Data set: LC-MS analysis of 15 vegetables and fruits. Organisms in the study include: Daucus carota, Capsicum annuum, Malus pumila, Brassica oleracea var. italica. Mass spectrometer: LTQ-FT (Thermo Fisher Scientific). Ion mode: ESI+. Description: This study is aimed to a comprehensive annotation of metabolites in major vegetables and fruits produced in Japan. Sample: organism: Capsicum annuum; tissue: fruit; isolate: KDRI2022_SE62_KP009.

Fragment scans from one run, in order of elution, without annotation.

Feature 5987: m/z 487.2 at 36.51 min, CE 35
BEGIN PEAKS
143.1 10.3%
143.9 97.6%
160.9 100.0%
327.2 41.8%
411.1 7.7%
441.5 8.4%
465.0 11.1%
469.3 48.9%
476.1 14.9%
478.2 24.1%
END PEAKS

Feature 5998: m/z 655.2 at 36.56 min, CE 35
BEGIN PEAKS
329.2 100.0%
537.5 2.1%
575.9 2.4%
605.5 2.3%
636.7 3.6%
643.0 3.3%
645.3 2.9%
END PEAKS

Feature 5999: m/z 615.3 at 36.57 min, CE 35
BEGIN PEAKS
215.1 33.4%
284.1 5.8%
302.1 10.6%
355.1 12.4%
373.1 14.8%
383.0 18.3%
401.1 100.0%
568.7 3.3%
597.2 7.9%
606.1 2.3%
END PEAKS

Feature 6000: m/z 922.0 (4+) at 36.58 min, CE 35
BEGIN PEAKS
455.3 100.0%
556.3 5.3%
754.3 8.0%
775.5 27.3%
851.5 7.0%
885.4 3.7%
886.4 5.2%
902.1 4.8%
904.5 14.4%
1114.6 53.0%
END PEAKS

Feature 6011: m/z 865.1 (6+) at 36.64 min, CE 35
BEGIN PEAKS
847.9 12.7%
850.8 16.9%
852.1 6.5%
853.8 12.0%
983.3 7.6%
986.6 17.7%
990.2 44.7%
1005.5 13.3%
1009.3 42.0%
1012.7 100.0%
END PEAKS

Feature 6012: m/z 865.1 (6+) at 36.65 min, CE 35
BEGIN PEAKS
850.9 19.7%
854.0 15.8%
983.1 8.5%
986.4 14.0%
987.1 9.6%
990.3 43.1%
1005.5 11.0%
1009.1 24.8%
1009.7 19.4%
1012.8 100.0%
END PEAKS

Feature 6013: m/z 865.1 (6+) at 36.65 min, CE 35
BEGIN PEAKS
850.8 25.7%
852.0 9.3%
854.1 14.3%
983.3 9.7%
986.9 31.2%
990.4 52.5%
1005.5 13.8%
1009.2 46.9%
1012.4 16.6%
1013.0 100.0%
END PEAKS

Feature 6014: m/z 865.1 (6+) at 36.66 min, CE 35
BEGIN PEAKS
847.9 13.9%
850.8 26.6%
852.3 13.2%
853.6 16.6%
986.5 23.7%
990.1 52.2%
1005.7 18.0%
1009.2 52.3%
1012.2 16.8%
1012.8 100.0%
END PEAKS

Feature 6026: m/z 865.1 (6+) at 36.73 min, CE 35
BEGIN PEAKS
848.0 16.9%
850.7 19.3%
851.6 14.5%
986.5 17.4%
989.9 43.3%
990.6 22.8%
1005.9 10.7%
1008.8 13.3%
1009.5 31.8%
1012.9 100.0%
END PEAKS

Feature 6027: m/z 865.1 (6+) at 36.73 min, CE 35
BEGIN PEAKS
850.8 24.9%
852.2 11.6%
853.9 11.3%
855.4 11.6%
983.4 10.1%
986.7 17.6%
990.3 46.8%
1006.0 9.2%
1009.4 38.0%
1012.9 100.0%
END PEAKS

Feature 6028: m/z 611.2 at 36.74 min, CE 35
BEGIN PEAKS
303.0 27.6%
314.3 2.1%
385.3 2.9%
431.1 2.1%
448.3 9.3%
449.1 7.2%
465.1 100.0%
476.1 32.7%
575.3 2.3%
593.2 15.2%
END PEAKS

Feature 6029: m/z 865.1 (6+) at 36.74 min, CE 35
BEGIN PEAKS
847.6 7.2%
850.8 19.6%
852.6 15.1%
853.9 14.4%
983.0 7.7%
986.9 16.8%
990.3 49.2%
1005.3 7.5%
1009.1 41.5%
1012.7 100.0%
END PEAKS

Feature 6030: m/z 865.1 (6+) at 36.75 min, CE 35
BEGIN PEAKS
850.8 26.9%
852.0 8.7%
853.8 15.2%
986.4 16.0%
990.2 49.3%
998.7 7.6%
1005.7 11.9%
1008.9 23.1%
1009.6 19.4%
1012.7 100.0%
END PEAKS

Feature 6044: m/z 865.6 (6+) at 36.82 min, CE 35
BEGIN PEAKS
847.8 22.4%
850.9 27.0%
852.2 27.1%
854.2 21.6%
986.7 57.0%
990.0 58.3%
990.8 28.8%
1009.1 93.1%
1012.7 100.0%
1013.3 45.9%
END PEAKS

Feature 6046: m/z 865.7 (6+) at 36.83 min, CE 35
BEGIN PEAKS
848.1 13.7%
850.9 24.1%
852.5 13.4%
853.9 15.3%
986.6 23.7%
990.3 45.1%
991.2 11.4%
1009.1 26.6%
1009.8 13.4%
1012.9 100.0%
END PEAKS

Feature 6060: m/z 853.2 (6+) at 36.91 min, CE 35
BEGIN PEAKS
840.8 19.9%
842.1 14.0%
843.3 9.4%
972.4 22.9%
975.8 20.9%
976.4 21.8%
991.5 23.9%
994.8 22.3%
995.4 21.2%
998.7 100.0%
END PEAKS

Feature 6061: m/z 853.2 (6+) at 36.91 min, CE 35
BEGIN PEAKS
840.1 7.1%
841.9 6.7%
843.4 9.2%
972.3 24.5%
976.0 58.7%
980.5 7.4%
991.7 13.6%
995.0 30.9%
997.2 6.7%
998.7 100.0%
END PEAKS

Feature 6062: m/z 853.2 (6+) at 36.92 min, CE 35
BEGIN PEAKS
840.7 25.6%
844.7 14.6%
972.6 29.6%
976.0 56.0%
991.6 18.9%
992.4 12.0%
995.0 41.3%
995.7 17.6%
998.2 19.5%
998.8 100.0%
END PEAKS

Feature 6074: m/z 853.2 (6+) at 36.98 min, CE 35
BEGIN PEAKS
840.9 9.4%
842.0 9.5%
843.4 13.0%
972.5 19.3%
976.0 54.1%
991.3 11.5%
992.7 6.3%
995.1 39.4%
998.6 100.0%
1000.3 6.3%
END PEAKS

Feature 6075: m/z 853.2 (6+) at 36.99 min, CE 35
BEGIN PEAKS
837.4 7.8%
840.8 13.8%
843.2 13.1%
972.3 18.7%
975.6 8.6%
976.2 50.6%
991.4 12.4%
995.0 33.4%
997.9 7.1%
998.7 100.0%
END PEAKS

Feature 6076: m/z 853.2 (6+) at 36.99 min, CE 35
BEGIN PEAKS
840.5 12.1%
841.8 9.7%
843.6 13.4%
844.9 8.0%
972.1 19.8%
975.9 38.3%
991.3 10.3%
994.9 23.1%
995.5 20.0%
998.8 100.0%
END PEAKS

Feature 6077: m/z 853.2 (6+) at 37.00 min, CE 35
BEGIN PEAKS
840.6 14.1%
843.3 11.9%
972.2 13.6%
975.6 10.7%
976.3 43.4%
991.9 11.3%
994.8 22.8%
995.5 28.1%
998.3 26.3%
998.9 100.0%
END PEAKS

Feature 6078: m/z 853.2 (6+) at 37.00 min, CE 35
BEGIN PEAKS
840.6 9.6%
842.0 12.2%
843.2 13.4%
972.4 24.2%
976.0 61.6%
991.5 19.1%
995.1 43.6%
998.5 100.0%
1000.8 10.3%
1124.3 9.4%
END PEAKS

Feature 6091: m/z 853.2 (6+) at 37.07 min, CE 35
BEGIN PEAKS
840.3 10.3%
842.3 13.5%
843.5 12.8%
969.0 9.3%
972.4 19.0%
976.0 44.3%
994.8 31.5%
995.5 17.7%
997.9 10.8%
998.7 100.0%
END PEAKS

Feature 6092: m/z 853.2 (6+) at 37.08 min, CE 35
BEGIN PEAKS
837.9 9.2%
840.7 13.3%
842.0 8.5%
843.2 8.3%
972.4 11.8%
975.7 20.5%
976.3 30.6%
994.9 22.4%
995.6 17.3%
998.7 100.0%
END PEAKS

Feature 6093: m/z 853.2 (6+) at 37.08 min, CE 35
BEGIN PEAKS
840.2 13.3%
843.0 9.0%
968.8 9.0%
972.4 10.3%
975.9 28.1%
983.9 8.6%
991.0 12.2%
991.8 8.0%
995.0 35.5%
998.6 100.0%
END PEAKS

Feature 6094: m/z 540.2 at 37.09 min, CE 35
BEGIN PEAKS
180.9 32.7%
198.9 30.4%
342.9 16.3%
360.7 92.5%
407.3 21.4%
425.3 13.9%
473.5 12.3%
522.2 100.0%
523.2 18.8%
532.1 20.5%
END PEAKS

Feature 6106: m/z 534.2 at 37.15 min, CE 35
BEGIN PEAKS
161.9 3.6%
179.0 11.7%
209.1 9.8%
233.1 6.2%
308.1 100.0%
387.3 9.1%
405.4 14.1%
459.4 3.8%
516.0 42.5%
526.9 7.5%
END PEAKS

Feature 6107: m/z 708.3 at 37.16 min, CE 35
BEGIN PEAKS
375.1 12.0%
481.2 20.9%
504.2 51.3%
520.3 16.6%
605.2 10.9%
615.3 25.2%
616.3 14.9%
633.2 100.0%
690.3 15.6%
691.2 9.2%
END PEAKS

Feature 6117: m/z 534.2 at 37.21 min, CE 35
BEGIN PEAKS
178.9 10.1%
209.1 7.0%
308.0 100.0%
369.3 3.7%
387.3 7.0%
405.1 14.6%
419.1 8.6%
459.2 3.5%
510.8 6.0%
515.9 57.9%
END PEAKS

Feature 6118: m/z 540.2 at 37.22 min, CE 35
BEGIN PEAKS
198.8 34.0%
360.6 100.0%
375.4 36.2%
452.6 31.3%
468.7 36.6%
473.5 48.8%
515.6 41.2%
522.0 64.3%
522.8 32.4%
531.5 30.6%
END PEAKS

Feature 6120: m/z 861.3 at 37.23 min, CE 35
BEGIN PEAKS
245.1 10.9%
302.1 16.2%
488.2 39.0%
542.2 18.3%
560.2 31.6%
581.1 8.7%
599.1 42.6%
617.2 100.0%
825.3 9.8%
843.3 32.8%
END PEAKS

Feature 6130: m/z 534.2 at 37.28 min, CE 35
BEGIN PEAKS
178.9 7.2%
209.1 8.3%
308.1 100.0%
369.3 4.8%
387.3 6.8%
405.2 8.5%
419.1 4.2%
498.2 3.7%
514.3 2.9%
515.9 52.9%
END PEAKS

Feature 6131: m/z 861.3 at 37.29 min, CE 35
BEGIN PEAKS
245.1 11.4%
302.1 14.5%
488.2 43.0%
542.2 15.6%
560.2 29.2%
581.3 9.4%
589.3 8.6%
599.2 41.1%
617.3 100.0%
843.3 24.2%
END PEAKS

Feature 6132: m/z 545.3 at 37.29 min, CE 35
BEGIN PEAKS
176.1 7.5%
221.1 10.6%
249.0 29.9%
267.2 100.0%
362.2 66.1%
380.2 50.7%
383.3 14.0%
509.3 5.7%
527.3 57.0%
533.1 6.3%
END PEAKS

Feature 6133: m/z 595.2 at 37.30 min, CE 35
BEGIN PEAKS
457.3 9.3%
458.2 26.9%
476.2 10.9%
500.3 5.9%
512.1 11.8%
530.2 14.1%
542.3 7.7%
560.2 27.8%
577.5 18.3%
578.2 100.0%
END PEAKS

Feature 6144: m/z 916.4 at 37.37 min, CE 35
BEGIN PEAKS
342.2 3.0%
359.2 100.0%
472.3 11.8%
530.3 2.7%
540.2 11.6%
558.2 26.1%
601.3 5.1%
784.4 15.5%
898.3 8.8%
899.3 5.0%
END PEAKS

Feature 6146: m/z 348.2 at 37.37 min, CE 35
BEGIN PEAKS
122.0 4.4%
135.9 2.4%
209.0 100.0%
312.3 3.9%
329.3 4.4%
330.2 55.2%
END PEAKS

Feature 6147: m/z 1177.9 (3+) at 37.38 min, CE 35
BEGIN PEAKS
1020.7 7.8%
1121.1 3.6%
1225.2 8.2%
1225.8 2.8%
1274.8 3.9%
1332.4 9.5%
1381.9 7.8%
1446.4 3.2%
1530.4 100.0%
1565.7 2.7%
END PEAKS

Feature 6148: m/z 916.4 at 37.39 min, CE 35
BEGIN PEAKS
359.2 100.0%
360.2 15.1%
472.2 14.0%
540.2 8.6%
558.2 27.0%
559.3 5.2%
601.2 4.9%
784.4 12.1%
785.3 5.3%
899.3 5.6%
END PEAKS

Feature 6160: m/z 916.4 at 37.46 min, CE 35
BEGIN PEAKS
359.1 100.0%
472.3 10.6%
540.1 12.9%
558.2 27.5%
601.3 4.3%
655.3 3.4%
766.3 2.8%
784.4 16.1%
898.3 7.3%
899.3 6.0%
END PEAKS

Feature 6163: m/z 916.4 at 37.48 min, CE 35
BEGIN PEAKS
359.1 100.0%
360.2 17.1%
472.2 10.9%
540.2 12.5%
558.2 27.5%
559.3 6.6%
601.2 5.5%
784.3 13.4%
785.4 4.9%
898.3 7.5%
END PEAKS

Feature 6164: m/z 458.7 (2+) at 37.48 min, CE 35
BEGIN PEAKS
327.2 10.2%
359.3 100.0%
422.3 10.1%
440.2 17.9%
441.1 34.1%
445.4 15.7%
449.8 12.6%
472.4 17.7%
534.4 12.7%
558.2 95.4%
END PEAKS

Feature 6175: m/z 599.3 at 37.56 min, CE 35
BEGIN PEAKS
261.1 2.5%
296.2 3.9%
311.1 2.6%
339.2 13.9%
367.2 2.3%
410.3 6.5%
438.2 100.0%
457.3 71.4%
567.4 3.4%
581.3 3.8%
END PEAKS

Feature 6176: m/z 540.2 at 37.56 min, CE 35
BEGIN PEAKS
162.9 5.2%
289.1 4.8%
307.0 9.9%
325.0 100.0%
343.2 12.6%
360.6 22.6%
375.1 28.9%
486.9 6.6%
517.0 4.6%
522.3 19.3%
END PEAKS

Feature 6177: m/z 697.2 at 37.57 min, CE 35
BEGIN PEAKS
473.1 55.1%
577.1 29.9%
583.1 6.5%
601.2 8.0%
613.1 19.4%
625.2 6.5%
631.1 13.5%
643.2 11.3%
661.1 31.3%
679.1 100.0%
END PEAKS

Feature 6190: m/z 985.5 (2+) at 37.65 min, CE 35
BEGIN PEAKS
615.3 13.5%
888.3 69.2%
940.9 19.5%
953.4 32.2%
1017.4 27.8%
1082.5 100.0%
1312.4 19.3%
1355.4 30.4%
1666.5 14.9%
1684.8 14.3%
END PEAKS

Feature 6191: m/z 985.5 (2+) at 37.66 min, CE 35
BEGIN PEAKS
444.3 100.0%
559.3 27.0%
842.5 39.8%
926.1 33.9%
940.8 26.7%
942.4 35.7%
966.7 38.1%
969.0 49.7%
973.9 32.1%
1666.5 47.2%
END PEAKS

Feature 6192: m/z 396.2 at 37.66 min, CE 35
BEGIN PEAKS
237.0 27.2%
265.0 100.0%
378.1 3.4%
END PEAKS

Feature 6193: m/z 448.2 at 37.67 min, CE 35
BEGIN PEAKS
164.0 8.3%
226.1 4.9%
227.1 4.5%
268.1 15.0%
353.2 6.1%
371.2 3.8%
389.2 7.8%
394.3 5.1%
412.1 15.2%
430.1 100.0%
END PEAKS

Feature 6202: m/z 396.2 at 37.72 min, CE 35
BEGIN PEAKS
237.1 26.0%
265.0 100.0%
378.3 3.3%
END PEAKS

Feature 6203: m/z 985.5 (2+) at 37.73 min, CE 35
BEGIN PEAKS
615.3 14.6%
658.2 17.1%
888.4 55.3%
940.8 22.4%
953.5 22.4%
1017.3 18.7%
1082.5 100.0%
1211.5 18.5%
1312.4 28.4%
1355.5 20.8%
END PEAKS

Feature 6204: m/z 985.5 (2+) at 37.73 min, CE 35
BEGIN PEAKS
862.9 42.8%
885.6 95.0%
930.2 73.2%
932.0 95.3%
942.0 100.0%
960.4 54.9%
968.3 42.5%
1225.2 71.8%
1346.8 59.4%
1666.6 81.1%
END PEAKS

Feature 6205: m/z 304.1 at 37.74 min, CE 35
BEGIN PEAKS
183.1 2.5%
214.0 2.0%
216.1 3.5%
222.0 4.0%
240.1 11.8%
244.0 2.1%
258.1 26.0%
268.0 12.1%
286.1 100.0%
END PEAKS

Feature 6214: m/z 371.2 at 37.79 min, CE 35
BEGIN PEAKS
133.0 100.0%
175.0 4.4%
176.9 86.9%
209.2 8.9%
221.0 26.9%
265.1 22.9%
283.1 36.4%
309.1 8.3%
327.2 26.9%
353.1 23.6%
END PEAKS

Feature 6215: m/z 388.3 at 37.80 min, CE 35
BEGIN PEAKS
371.2 100.0%
END PEAKS

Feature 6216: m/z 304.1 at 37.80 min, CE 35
BEGIN PEAKS
183.0 2.4%
216.1 3.0%
222.1 5.0%
240.1 13.2%
258.1 28.1%
268.1 13.0%
286.1 100.0%
286.8 2.8%
END PEAKS

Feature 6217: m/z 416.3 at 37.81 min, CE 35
BEGIN PEAKS
133.0 2.6%
177.1 2.6%
371.2 100.0%
END PEAKS

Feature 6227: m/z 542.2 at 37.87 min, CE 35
BEGIN PEAKS
213.1 36.0%
345.0 59.4%
362.8 31.3%
471.1 19.2%
489.0 100.0%
506.7 100.0%
507.5 22.4%
523.4 34.9%
524.4 68.2%
525.4 24.6%
END PEAKS

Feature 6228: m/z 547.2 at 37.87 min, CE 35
BEGIN PEAKS
223.0 9.0%
263.1 8.9%
385.2 100.0%
487.3 2.2%
END PEAKS
